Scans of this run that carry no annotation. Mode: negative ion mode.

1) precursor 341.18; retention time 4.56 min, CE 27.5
223.15, 1.00; 241.19, 0.06; 297.06, 0.24; 298.17, 0.19
322.38, 0.05; 323.31, 0.05

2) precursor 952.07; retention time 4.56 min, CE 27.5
930.05, 1.00; 936.35, 0.05

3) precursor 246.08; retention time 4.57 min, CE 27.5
133.03, 0.22; 147.03, 0.04; 160.04, 0.04; 182.21, 0.04
201.99, 0.05; 206.97, 0.14; 218.02, 1.00; 219.05, 0.14

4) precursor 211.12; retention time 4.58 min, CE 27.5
153.94, 1.00; 167.16, 0.46

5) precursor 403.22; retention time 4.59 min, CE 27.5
130.97, 0.04; 142.99, 0.10; 148.90, 0.06; 161.05, 0.05
178.98, 0.10; 223.18, 1.00; 224.28, 0.05; 284.17, 0.05
285.17, 0.06; 297.06, 0.05; 315.06, 0.04; 334.96, 0.04
340.34, 0.07; 357.46, 0.05; 358.26, 0.09; 359.02, 0.09
384.20, 0.11; 385.18, 0.13

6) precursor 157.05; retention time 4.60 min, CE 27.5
112.90, 0.01; 139.07, 0.01; 157.00, 1.00

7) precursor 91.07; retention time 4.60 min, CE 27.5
59.00, 0.06; 70.88, 0.07; 88.86, 0.04; 90.92, 1.00

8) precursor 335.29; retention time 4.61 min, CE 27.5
186.57, 0.03; 187.24, 0.03; 203.11, 0.05; 217.65, 0.03
257.34, 0.07; 272.21, 0.04; 273.17, 0.09; 274.32, 0.06
275.18, 0.25; 276.14, 0.06; 290.22, 0.08; 291.08, 0.08
294.84, 1.00; 295.84, 0.06; 316.02, 0.09; 317.28, 0.20

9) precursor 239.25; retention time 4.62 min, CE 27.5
128.90, 0.74; 177.20, 0.04; 195.09, 0.07; 221.10, 1.00
222.11, 0.09; 223.09, 0.05

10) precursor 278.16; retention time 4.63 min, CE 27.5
234.17, 1.00; 235.17, 0.07

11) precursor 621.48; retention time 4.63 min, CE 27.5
487.43, 0.03; 535.46, 1.00; 536.57, 0.29; 559.48, 0.71
560.46, 0.23; 603.42, 0.48; 604.53, 0.15

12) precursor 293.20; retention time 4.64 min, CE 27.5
221.17, 0.23; 236.20, 1.00

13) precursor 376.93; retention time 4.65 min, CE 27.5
293.26, 0.03; 314.99, 1.00; 358.87, 0.09

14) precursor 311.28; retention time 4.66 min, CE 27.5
249.17, 1.00; 250.23, 0.16; 293.19, 0.42; 294.19, 0.08

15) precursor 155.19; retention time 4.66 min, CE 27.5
70.98, 0.01; 72.08, 0.01; 100.87, 0.01; 109.91, 0.01
111.06, 0.03; 112.44, 0.03; 113.13, 0.01; 114.66, 0.01
124.87, 0.01; 127.12, 0.08; 128.15, 0.01; 136.02, 0.01
137.14, 0.05; 141.15, 0.01; 146.31, 0.01; 155.21, 1.00

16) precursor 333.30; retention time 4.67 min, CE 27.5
203.12, 0.05; 205.06, 0.09; 217.06, 0.04; 259.18, 0.04
283.11, 0.05; 285.18, 0.53; 286.39, 0.18; 287.22, 1.00
288.23, 0.19; 314.56, 0.04; 315.27, 0.07

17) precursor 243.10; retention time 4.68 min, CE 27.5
124.99, 1.00; 169.01, 0.23

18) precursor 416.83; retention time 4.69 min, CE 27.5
294.89, 0.18; 329.16, 0.14; 336.07, 0.07; 345.14, 0.06
351.25, 0.06; 353.11, 0.17; 354.24, 0.07; 355.40, 0.43
356.09, 0.14; 371.42, 0.09; 372.28, 0.32; 373.15, 1.00
374.11, 0.10; 393.49, 0.06; 397.29, 0.19; 398.24, 0.11
399.09, 0.20; 417.13, 0.09

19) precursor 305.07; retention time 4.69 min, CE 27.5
249.09, 0.05; 250.09, 0.03; 251.13, 0.04; 261.03, 0.04
263.16, 0.05; 277.09, 1.00; 278.12, 0.20

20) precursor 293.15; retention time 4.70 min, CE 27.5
193.19, 0.37; 221.12, 0.37; 236.04, 1.00; 249.18, 0.30

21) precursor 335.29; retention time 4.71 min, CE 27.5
271.30, 0.06; 273.17, 1.00; 274.30, 0.19; 291.26, 0.19
292.35, 0.04; 294.91, 0.09; 299.19, 0.05; 317.18, 0.69
318.36, 0.16

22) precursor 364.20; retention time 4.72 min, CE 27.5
246.18, 0.99; 247.14, 0.08; 290.14, 0.11; 320.19, 1.00
321.26, 0.07

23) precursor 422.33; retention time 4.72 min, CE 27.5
123.97, 0.42; 150.90, 0.03; 203.00, 0.23; 232.05, 0.27
255.99, 0.40; 257.13, 0.08; 314.36, 0.04; 316.17, 1.00
317.16, 0.16; 364.23, 0.05; 377.09, 0.07; 378.21, 0.08
404.35, 0.10; 405.24, 0.07; 406.18, 0.07; 407.32, 0.04

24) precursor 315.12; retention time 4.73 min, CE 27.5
187.05, 0.06; 253.31, 0.33; 254.21, 0.04; 271.21, 1.00
272.22, 0.08; 274.77, 0.03

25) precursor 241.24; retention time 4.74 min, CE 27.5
122.85, 0.07; 140.96, 0.60; 181.07, 0.04; 196.49, 0.04
197.19, 0.07; 223.13, 1.00; 224.24, 0.20; 225.12, 0.03

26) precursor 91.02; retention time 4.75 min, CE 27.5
58.98, 0.03; 70.95, 0.08; 89.08, 0.02; 90.90, 1.00

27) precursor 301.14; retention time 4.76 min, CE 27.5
227.07, 1.00

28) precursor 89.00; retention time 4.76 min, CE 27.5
88.89, 1.00

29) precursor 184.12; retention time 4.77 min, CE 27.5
68.90, 0.11; 83.05, 0.15; 88.98, 0.52; 97.04, 0.13
101.02, 0.23; 109.01, 0.14; 111.06, 0.16; 115.04, 0.11
123.08, 0.12; 124.11, 0.11; 125.10, 0.22; 139.07, 1.00
141.13, 0.42; 154.90, 0.34; 164.99, 0.74; 165.91, 0.16
167.07, 0.15; 168.10, 0.11

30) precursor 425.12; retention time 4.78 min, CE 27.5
381.11, 1.00; 382.12, 0.27

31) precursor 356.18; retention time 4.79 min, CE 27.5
161.93, 1.00; 219.15, 0.04; 263.23, 0.05; 337.24, 0.04

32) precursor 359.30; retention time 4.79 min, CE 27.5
203.07, 0.05; 217.21, 0.05; 271.26, 0.14; 281.27, 0.07
297.22, 1.00; 298.35, 0.23; 315.22, 0.70; 316.27, 0.13
341.29, 0.44; 342.27, 0.15

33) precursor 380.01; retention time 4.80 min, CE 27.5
347.98, 1.00

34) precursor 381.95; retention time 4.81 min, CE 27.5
348.25, 0.04; 349.08, 0.38; 349.95, 1.00

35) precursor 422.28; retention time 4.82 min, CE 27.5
124.01, 0.22; 150.96, 0.04; 203.02, 0.06; 232.06, 0.14
256.12, 0.24; 257.13, 0.03; 316.15, 1.00; 317.21, 0.17
406.16, 0.03

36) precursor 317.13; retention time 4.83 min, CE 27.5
255.21, 0.05; 272.35, 0.12; 273.15, 1.00

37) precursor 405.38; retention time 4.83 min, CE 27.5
143.14, 0.03; 224.57, 0.04; 225.22, 0.41; 226.24, 0.08
243.31, 0.05; 284.17, 0.05; 286.22, 0.08; 288.16, 0.57
325.18, 0.03; 331.67, 0.04; 332.32, 0.14; 349.28, 0.05
360.08, 0.11; 361.12, 0.07; 362.31, 1.00; 374.19, 0.03
386.04, 0.05; 387.24, 0.17

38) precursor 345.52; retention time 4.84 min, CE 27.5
271.20, 0.08; 280.36, 0.51; 281.42, 1.00; 282.45, 0.58
283.43, 0.07; 313.29, 0.04; 324.55, 0.16; 325.43, 0.30
326.39, 0.20; 327.35, 0.05

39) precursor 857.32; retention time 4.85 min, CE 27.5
837.25, 0.04; 838.00, 0.04; 840.44, 0.82; 842.25, 0.56
844.11, 0.22; 844.72, 1.00

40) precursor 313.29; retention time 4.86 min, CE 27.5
251.18, 1.00; 252.21, 0.14; 295.17, 0.48; 296.23, 0.07

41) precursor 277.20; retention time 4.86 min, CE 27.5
205.13, 0.47; 206.23, 0.04; 221.16, 0.07; 233.13, 1.00
234.24, 0.11

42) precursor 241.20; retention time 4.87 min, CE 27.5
110.96, 0.19; 126.96, 0.29; 128.98, 0.06; 139.10, 0.04
195.18, 0.04; 197.08, 1.00; 198.21, 0.12; 222.18, 0.07
223.11, 0.41; 224.14, 0.11; 225.01, 0.03; 241.15, 0.10

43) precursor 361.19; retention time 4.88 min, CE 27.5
299.20, 1.00; 300.32, 0.19; 317.19, 0.23; 318.24, 0.05
325.20, 0.03; 343.21, 0.41; 344.23, 0.08

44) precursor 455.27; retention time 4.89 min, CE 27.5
279.27, 0.10; 323.28, 0.20; 336.25, 1.00; 337.27, 0.24
340.28, 0.62; 341.31, 0.15; 349.37, 0.04; 380.25, 0.92
381.26, 0.29; 392.45, 0.06; 393.31, 0.63; 394.43, 0.13
398.47, 0.15; 410.53, 0.08; 411.31, 0.63; 412.36, 0.20
437.32, 0.36; 438.42, 0.20

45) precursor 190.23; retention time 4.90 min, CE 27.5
190.10, 1.00

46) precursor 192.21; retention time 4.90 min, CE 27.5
191.21, 1.00; 192.22, 0.22

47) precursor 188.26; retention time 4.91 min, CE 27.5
169.35, 0.02; 188.23, 1.00

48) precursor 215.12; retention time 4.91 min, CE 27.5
169.15, 0.36; 171.04, 0.03; 179.21, 0.07; 195.03, 0.05
197.11, 1.00; 198.16, 0.04

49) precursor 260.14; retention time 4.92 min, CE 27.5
132.93, 0.22; 147.03, 0.05; 216.05, 0.07; 231.15, 0.08
232.02, 1.00; 233.12, 0.15

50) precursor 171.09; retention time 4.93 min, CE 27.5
126.98, 0.01; 153.04, 0.01; 171.07, 1.00

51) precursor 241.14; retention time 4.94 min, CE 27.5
113.09, 0.44; 127.13, 1.00; 128.91, 0.12; 184.31, 0.03
195.23, 0.03; 197.16, 0.04; 223.21, 0.49

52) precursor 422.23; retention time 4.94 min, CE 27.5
123.95, 0.41; 150.96, 0.05; 203.10, 0.19; 230.93, 0.05
232.05, 0.25; 233.01, 0.03; 256.12, 0.26; 257.21, 0.04
314.34, 0.04; 316.07, 1.00; 317.21, 0.13; 390.06, 0.05
403.49, 0.03; 405.22, 0.05; 407.11, 0.03

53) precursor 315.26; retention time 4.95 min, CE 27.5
253.19, 0.28; 270.18, 0.03; 271.11, 1.00; 272.18, 0.18
296.26, 0.03; 297.22, 0.14

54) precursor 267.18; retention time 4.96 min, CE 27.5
85.05, 0.05; 157.09, 0.32; 166.07, 0.03; 167.13, 0.05
169.08, 0.07; 179.19, 1.00; 180.08, 0.09; 181.08, 0.21
195.15, 0.11; 204.88, 0.08; 223.09, 0.60; 224.09, 0.06
248.41, 0.09; 249.19, 0.66; 250.30, 0.03

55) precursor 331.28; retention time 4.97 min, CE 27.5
313.31, 1.00; 314.38, 0.26; 331.36, 0.04

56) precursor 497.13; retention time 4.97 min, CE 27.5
171.92, 0.28; 172.99, 0.08; 341.32, 0.03; 417.21, 1.00
418.19, 0.23; 425.32, 0.07; 452.06, 0.03; 453.26, 0.05
479.26, 0.04

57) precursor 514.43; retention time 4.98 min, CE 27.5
351.34, 0.02; 353.20, 0.07; 354.36, 0.02; 369.43, 0.01
370.53, 0.01; 371.28, 0.03; 372.37, 0.01; 412.43, 0.02
415.38, 0.01; 430.32, 0.02; 432.62, 0.01; 470.33, 0.01
481.23, 0.01; 495.21, 0.01; 496.33, 0.05; 497.45, 0.03
512.45, 0.01; 514.40, 1.00

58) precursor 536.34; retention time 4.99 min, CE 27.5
518.23, 1.00; 519.32, 0.30

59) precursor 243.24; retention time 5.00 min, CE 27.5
97.03, 0.04; 99.14, 0.07; 127.10, 0.13; 197.09, 1.00
198.16, 0.07; 207.12, 0.16; 223.12, 0.18; 224.18, 0.10
225.12, 0.22; 243.16, 0.08

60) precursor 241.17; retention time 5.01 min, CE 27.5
82.96, 0.11; 139.15, 0.05; 157.12, 0.29; 197.12, 0.17
223.09, 1.00; 224.20, 0.06

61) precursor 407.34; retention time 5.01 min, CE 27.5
251.25, 0.05; 289.30, 0.12; 325.37, 0.06; 327.31, 0.11
328.36, 0.03; 341.29, 0.03; 343.32, 0.68; 344.45, 0.27
345.27, 1.00; 346.31, 0.21; 353.27, 0.18; 354.36, 0.04
363.09, 0.03; 371.29, 0.13; 372.34, 0.03; 389.35, 0.07

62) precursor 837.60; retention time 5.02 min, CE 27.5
407.36, 1.00; 408.39, 0.21; 409.31, 0.10; 411.19, 0.37
412.30, 0.07; 429.21, 0.49; 430.27, 0.09

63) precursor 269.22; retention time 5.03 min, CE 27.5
169.08, 0.43; 170.10, 0.03; 171.09, 0.07; 195.17, 0.04
197.17, 0.04; 223.21, 0.20; 224.19, 0.05; 225.19, 0.05
249.19, 0.07; 250.33, 0.08; 251.26, 1.00; 252.28, 0.11

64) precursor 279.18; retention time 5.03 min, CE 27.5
233.16, 0.96; 234.09, 0.07; 235.16, 0.05; 261.08, 1.00
262.19, 0.06

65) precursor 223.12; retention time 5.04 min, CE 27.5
96.07, 0.14; 98.06, 0.03; 123.96, 0.09; 141.03, 1.00
195.00, 0.04; 205.07, 0.07

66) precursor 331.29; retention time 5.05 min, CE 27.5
313.25, 1.00; 314.30, 0.22; 331.26, 0.05

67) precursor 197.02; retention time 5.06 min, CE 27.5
96.96, 0.01; 153.09, 0.02; 154.16, 0.01; 164.94, 0.05
169.05, 0.01; 179.14, 0.10; 181.00, 0.01; 197.10, 1.00

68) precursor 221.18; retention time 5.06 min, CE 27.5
123.08, 0.06; 177.06, 1.00; 203.04, 0.09

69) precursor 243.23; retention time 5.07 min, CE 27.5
141.10, 0.13; 157.14, 0.03; 197.10, 1.00; 198.17, 0.11
199.18, 0.04; 207.19, 0.09; 223.15, 0.09; 225.15, 0.13

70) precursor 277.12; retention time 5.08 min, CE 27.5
205.12, 0.60; 233.15, 1.00

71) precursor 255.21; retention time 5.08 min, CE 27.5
96.97, 0.06; 113.04, 0.24; 141.02, 1.00; 141.99, 0.06
210.20, 0.03; 211.22, 0.06; 237.15, 0.44; 238.20, 0.04

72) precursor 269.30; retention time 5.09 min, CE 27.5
111.01, 0.03; 127.14, 0.11; 139.05, 0.34; 140.46, 0.13
141.16, 0.20; 142.99, 0.11; 155.15, 0.16; 157.16, 0.14
197.29, 0.03; 209.15, 0.04; 223.14, 0.10; 224.18, 0.05
225.23, 1.00; 226.20, 0.18; 250.19, 0.06; 251.21, 0.85
252.28, 0.12; 269.31, 0.09

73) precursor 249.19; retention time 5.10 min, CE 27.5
205.18, 1.00; 206.17, 0.08

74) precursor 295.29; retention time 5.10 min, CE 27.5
183.07, 0.05; 185.03, 0.69; 186.14, 0.06; 188.98, 0.04
251.24, 0.06; 277.20, 1.00; 278.17, 0.14

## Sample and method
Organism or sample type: Rattus norvegicus
MS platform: Thermo Q Exactive Orbitrap
Method: negative mode, reversed phase C18-PFP
Material: brain tissue
Sample: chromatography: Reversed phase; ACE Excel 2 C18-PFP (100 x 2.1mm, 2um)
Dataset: Cocaine administration and withdrawal
